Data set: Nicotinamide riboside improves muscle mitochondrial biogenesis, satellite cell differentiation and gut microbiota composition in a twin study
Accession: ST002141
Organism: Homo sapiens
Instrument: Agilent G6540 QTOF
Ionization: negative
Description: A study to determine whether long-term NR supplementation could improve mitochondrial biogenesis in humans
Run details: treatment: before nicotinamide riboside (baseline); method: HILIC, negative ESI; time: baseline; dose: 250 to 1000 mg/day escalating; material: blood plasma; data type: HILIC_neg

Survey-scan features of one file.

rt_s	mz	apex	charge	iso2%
549	386.993	9.7e2	-	-
549	564.998	8.7e2	-	-
550	380.993	9.0e2	-	-
550	532.997	8.5e2	-	-
551	376.989	1.0e3	-	-
551	368.989	1.0e3	-	-
551	372.991	9.4e2	-	-
551	268.988	1.0e3	-	-
551	594.997	9.0e2	-	-
552	300.994	1.1e3	-	-
553	350.991	8.6e2	-	-
553	650.996	8.4e2	-	-
554	696.998	9.7e2	-	-
554	294.986	9.6e2	-	-
554	552.999	8.2e2	-	-
555	516.998	8.8e2	-	-
555	341.001	8.3e2	-	-
556	637.002	9.3e2	-	-
556	456.993	9.1e2	-	-
557	450.992	1.1e3	-	-
557	274.993	8.4e2	-	-
559	338.994	9.6e2	-	-
559	555.001	8.2e2	-	-
559	262.994	9.0e2	-	-
560	390.999	9.7e2	-	-
560	400.990	8.8e2	-	-
560	432.998	8.5e2	-	-
561	486.997	8.4e2	-	-
562	318.989	1.2e3	-	-
562	356.991	1.1e3	-	-
562	368.993	8.5e2	-	-
563	326.990	1.1e3	-	-
563	470.997	8.9e2	-	-
563	416.997	8.8e2	-	-
563	439.000	8.7e2	-	-
563	434.996	8.7e2	-	-
563	250.993	8.5e2	-	-
564	468.996	9.1e2	-	-
564	300.992	8.9e2	-	-
565	336.992	8.3e2	-	-
565	615.000	8.9e2	-	-
566	408.992	1.0e3	-	-
566	324.989	8.7e2	-	-
566	352.992	8.3e2	-	-
566	298.994	9.2e2	-	-
567	356.997	1.0e3	-	-
567	396.994	9.2e2	-	-
568	192.992	8.3e2	-	-
568	400.995	8.3e2	-	-
568	500.997	8.9e2	-	-
568	378.998	8.8e2	-	-
568	651.001	8.3e2	-	-
570	418.993	9.4e2	-	-
570	533.004	9.3e2	-	-
570	444.994	8.7e2	-	-
570	417.003	8.3e2	-	-
571	567.002	8.5e2	-	-
571	556.994	9.5e2	-	-
572	368.988	1.0e3	-	-
572	440.994	1.0e3	-	-
572	634.999	8.9e2	-	-
573	436.997	1.1e3	-	-
573	350.992	1.0e3	-	-
573	534.992	8.6e2	-	-
573	510.994	8.5e2	-	-
573	455.000	8.4e2	-	-
573	410.992	9.3e2	-	-
573	346.997	8.6e2	-	-
574	342.987	8.7e2	-	-
574	524.998	8.4e2	-	-
574	356.989	8.6e2	-	-
575	502.997	8.8e2	-	-
576	372.989	8.3e2	-	-
576	378.997	8.8e2	-	-
576	300.996	8.3e2	-	-
577	386.995	9.3e2	-	-
577	356.993	9.0e2	-	-
577	504.994	8.9e2	-	-
577	362.990	8.2e2	-	-
577	428.994	8.4e2	-	-
578	458.990	8.5e2	-	-
579	426.991	9.9e2	-	-
579	338.996	9.5e2	-	-
579	791.007	8.2e2	-	-
580	228.991	8.6e2	-	-
581	382.997	8.3e2	-	-
581	228.995	9.3e2	-	-
582	555.001	9.8e2	-	-
582	350.996	9.2e2	-	-
582	384.991	9.1e2	-	-
582	324.997	8.7e2	-	-
582	454.997	8.3e2	-	-
583	474.991	8.3e2	-	-
583	336.990	8.3e2	-	-
584	540.994	8.2e2	-	-
584	450.996	8.2e2	-	-
584	300.992	9.1e2	-	-
584	402.997	8.7e2	-	-
584	514.996	8.6e2	-	-
585	308.998	1.1e3	-	-
585	406.995	1.0e3	-	-
585	374.990	1.0e3	-	-
585	256.986	8.2e2	-	-
586	589.005	8.9e2	-	-
586	322.996	8.2e2	-	-
587	358.995	1.0e3	-	-
587	339.000	9.2e2	-	-
588	268.989	8.7e2	-	-
588	324.991	1.0e3	-	-
588	332.998	9.8e2	-	-
588	474.998	8.3e2	-	-
589	356.992	9.4e2	-	-
590	92.007	8.9e2	-	-
590	401.003	8.8e2	-	-
590	384.997	8.4e2	-	-
590	456.996	9.4e2	-	-
590	422.992	9.3e2	-	-
591	521.002	8.2e2	-	-
592	466.996	9.0e2	-	-
593	276.994	1.1e3	-	-
593	426.985	9.3e2	-	-
593	492.997	8.4e2	-	-
593	454.993	9.1e2	-	-
593	440.998	9.0e2	-	-
593	316.990	8.6e2	-	-
594	306.995	9.5e2	-	-
594	350.991	9.2e2	-	-
594	452.996	8.7e2	-	-
594	505.000	8.4e2	-	-
595	356.997	1.2e3	-	-
595	621.000	9.0e2	-	-
595	268.991	8.4e2	-	-
596	322.996	1.2e3	-	-
596	250.998	9.8e2	-	-
596	384.994	8.4e2	-	-
596	341.000	9.9e2	-	-
596	308.994	8.6e2	-	-
597	390.997	9.0e2	-	-
598	350.994	1.0e3	-	-
598	400.993	9.6e2	-	-
598	413.004	8.5e2	-	-
598	344.986	8.3e2	-	-
598	324.994	1.0e3	-	-
598	584.999	8.7e2	-	-
598	505.000	8.2e2	-	-
599	544.990	8.4e2	-	-
599	240.991	8.4e2	-	-
599	667.000	8.2e2	-	-
600	396.995	9.3e2	-	-
600	389.003	8.8e2	-	-
601	226.992	9.6e2	-	-
601	482.998	8.7e2	-	-
601	418.994	1.1e3	-	-
601	468.995	1.1e3	-	-
604	338.993	9.6e2	-	-
604	783.012	9.4e2	-	-
604	466.999	8.3e2	-	-
604	430.998	8.3e2	-	-
605	604.998	8.9e2	-	-
606	396.993	9.7e2	-	-
606	659.003	8.8e2	-	-
607	587.002	9.8e2	-	-
608	655.003	9.0e2	-	-
608	402.995	8.8e2	-	-
608	458.993	8.3e2	-	-
609	540.994	8.9e2	-	-
609	504.994	8.5e2	-	-
609	450.996	8.5e2	-	-
609	408.992	8.5e2	-	-
609	529.003	8.5e2	-	-
609	567.003	8.3e2	-	-
609	532.998	8.3e2	-	-
609	616.997	1.0e3	-	-
609	300.993	9.4e2	-	-
610	440.991	9.0e2	-	-
610	344.990	8.6e2	-	-
610	436.993	9.1e2	-	-
610	416.997	8.6e2	-	-
611	783.001	8.3e2	-	-
612	344.987	9.0e2	-	-
613	230.987	1.1e3	-	-
613	488.997	8.6e2	-	-
613	536.994	8.6e2	-	-
614	499.000	8.3e2	-	-
614	119.036	1.3e3	-	-
614	240.990	9.1e2	-	-
614	280.989	8.6e2	-	-
615	306.999	8.3e2	-	-
615	462.996	8.4e2	-	-
615	412.996	8.2e2	-	-
616	268.987	1.0e3	-	-
617	326.989	1.1e3	-	-
617	681.005	8.7e2	-	-
618	418.998	1.1e3	-	-
618	300.994	9.6e2	-	-
618	384.994	8.4e2	-	-
618	318.986	8.9e2	-	-
619	408.993	9.7e2	-	-
620	617.001	1.1e3	-	-
620	264.991	1.0e3	-	-
620	226.994	9.9e2	-	-
620	308.994	8.2e2	-	-
621	564.996	8.7e2	-	-
621	470.997	8.5e2	-	-
621	338.992	1.1e3	-	-
622	390.999	1.1e3	-	-
622	555.002	9.1e2	-	-
622	450.993	8.5e2	-	-
623	505.000	1.0e3	-	-
623	376.991	9.9e2	-	-
623	520.998	9.6e2	-	-
623	294.986	1.3e3	-	-
624	636.998	9.6e2	-	-
624	473.000	9.5e2	-	-
625	534.998	9.8e2	-	-
625	432.993	9.8e2	-	-
625	418.992	9.3e2	-	-
625	370.996	1.0e3	-	-
625	490.995	9.6e2	-	-
625	627.001	8.6e2	-	-
626	502.994	8.7e2	-	-
626	550.997	8.5e2	-	-
626	368.994	9.9e2	-	-
627	468.998	8.5e2	-	-
627	456.992	8.3e2	-	-
628	422.999	9.6e2	-	-
628	262.994	8.5e2	-	-
628	320.997	8.5e2	-	-
628	629.004	8.4e2	-	-
629	180.988	1.2e3	-	-
629	438.996	1.0e3	-	-
629	555.000	8.3e2	-	-
629	660.997	8.3e2	-	-
631	268.986	1.0e3	-	-
631	180.974	1.2e3	-	-
631	458.993	9.7e2	-	-
631	424.992	9.1e2	-	-
632	484.993	9.5e2	-	-
632	394.989	9.3e2	-	-
632	318.984	9.8e2	-	-
632	434.989	8.6e2	-	-
632	416.998	8.3e2	-	-
634	230.988	1.1e3	-	-
634	473.000	1.0e3	-	-
634	364.991	9.9e2	-	-
634	452.992	9.3e2	-	-
634	154.974	8.5e2	-	-
634	350.992	8.5e2	-	-
634	677.003	8.2e2	-	-
635	582.998	8.3e2	-	-
636	466.995	1.0e3	-	-
636	460.993	8.5e2	-	-
636	745.000	8.4e2	-	-
637	532.995	9.0e2	-	-
637	474.993	8.5e2	-	-
637	619.001	8.3e2	-	-
637	426.995	8.2e2	-	-
637	180.977	8.7e2	-	-
637	470.988	8.4e2	-	-
638	522.996	1.0e3	-	-
639	314.990	1.2e3	-	-
639	344.983	1.1e3	-	-
639	356.998	1.1e3	-	-
639	380.991	8.2e2	-	-
639	102.976	1.3e3	-	-
640	336.991	8.5e2	-	-
640	436.992	8.2e2	-	-
643	456.993	1.0e3	-	-
645	294.989	9.1e2	-	-
645	290.989	8.8e2	-	-
645	368.994	8.3e2	-	-
647	549.002	1.0e3	-	-
647	474.986	8.7e2	-	-
647	322.994	8.6e2	-	-
648	310.997	9.2e2	-	-
648	568.989	8.3e2	-	-
648	497.001	8.2e2	-	-
648	259.001	1.2e3	-	-
648	389.003	9.6e2	-	-
648	508.997	8.6e2	-	-
648	580.995	8.4e2	-	-
648	623.002	8.2e2	-	-
649	350.992	1.3e3	-	-
649	358.994	1.2e3	-	-
649	256.985	9.7e2	-	-
649	616.995	8.9e2	-	-
650	318.983	1.0e3	-	-
650	405.004	1.1e3	-	-
650	552.999	9.8e2	-	-
650	316.987	9.6e2	-	-
650	466.993	8.4e2	-	-
650	638.991	8.3e2	-	-
651	456.995	9.4e2	-	-
651	440.994	9.3e2	-	-
651	366.989	9.0e2	-	-
651	1075.006	9.0e2	-	-
651	414.998	8.4e2	-	-
651	712.998	8.4e2	-	-
651	737.004	8.3e2	-	-
651	671.003	1.1e3	-	-
651	555.001	9.3e2	-	-
651	352.996	9.1e2	-	-
651	476.996	8.5e2	-	-
651	404.997	8.4e2	-	-
651	571.002	8.3e2	-	-
652	751.006	9.1e2	-	-
653	483.001	1.0e3	-	-
653	508.988	9.8e2	-	-
653	715.006	9.5e2	-	-
653	524.998	8.4e2	-	-
653	690.999	8.4e2	-	-
653	438.998	8.2e2	-	-
653	599.004	8.9e2	-	-
654	420.992	1.2e3	-	-
654	344.982	1.2e3	-	-
654	340.997	1.1e3	-	-
654	386.991	1.1e3	-	-
654	567.000	1.1e3	-	-
654	492.994	9.6e2	-	-
654	673.004	8.7e2	-	-
654	430.993	8.7e2	-	-
654	467.001	8.7e2	-	-
654	412.996	1.1e3	-	-
654	607.004	9.8e2	-	-
654	749.006	9.4e2	-	-
654	569.000	9.3e2	-	-
654	624.996	9.3e2	-	-
654	228.992	8.2e2	-	-
655	554.992	1.1e3	-	-
655	448.996	1.0e3	-	-
655	795.003	9.1e2	-	-
655	769.008	8.2e2	-	-
656	505.000	1.1e3	-	-
656	650.998	1.0e3	-	-
656	729.004	1.0e3	-	-
656	649.003	9.4e2	-	-
656	531.001	9.4e2	-	-
656	574.998	9.3e2	-	-
656	763.010	9.0e2	-	-
656	364.998	8.7e2	-	-
656	424.996	8.5e2	-	-
656	242.990	8.3e2	-	-
656	504.993	1.2e3	-	-
656	556.996	8.7e2	-	-
656	478.996	8.6e2	-	-
656	442.994	8.4e2	-	-
656	655.001	8.4e2	-	-
656	713.005	8.3e2	-	-
656	817.002	8.2e2	-	-
657	578.999	1.1e3	-	-
657	637.002	1.1e3	-	-
658	426.995	1.1e3	-	-
658	767.007	1.0e3	-	-
658	799.007	8.3e2	-	-
658	590.997	1.2e3	-	-
658	456.992	1.2e3	-	-
658	722.994	1.0e3	-	-
658	372.998	9.9e2	-	-
658	290.991	9.6e2	-	-
658	755.003	9.0e2	-	-
658	398.998	8.9e2	-	-
658	743.003	8.9e2	-	-
658	717.006	8.9e2	-	-
659	342.989	1.1e3	-	-
659	476.990	1.1e3	-	-
659	348.992	1.1e3	-	-
659	527.000	9.8e2	-	-
659	635.000	9.2e2	-	-
659	286.980	8.6e2	-	-
659	484.999	1.2e3	-	-
659	475.001	1.2e3	-	-
659	304.993	1.1e3	-	-
659	274.993	1.1e3	-	-
659	582.992	1.1e3	-	-
659	336.990	1.0e3	-	-
659	785.005	9.3e2	-	-
659	748.996	8.9e2	-	-
659	809.001	8.4e2	-	-
659	825.004	8.4e2	-	-
660	584.999	1.3e3	-	-
660	725.007	1.2e3	-	-
660	360.991	1.2e3	-	-
660	835.006	9.7e2	-	-
661	422.999	1.3e3	-	-
661	300.995	1.3e3	-	-
661	340.995	1.1e3	-	-
661	430.993	1.1e3	-	-
661	354.991	1.0e3	-	-
661	698.999	9.8e2	-	-
661	677.004	9.6e2	-	-
661	412.998	9.5e2	-	-
661	621.005	8.2e2	-	-
661	762.999	1.1e3	-	-
661	410.994	1.1e3	-	-
661	487.001	1.1e3	-	-
661	640.998	1.1e3	-	-
661	639.000	9.9e2	-	-
661	556.990	9.9e2	-	-
661	278.990	9.8e2	-	-
661	240.990	9.2e2	-	-
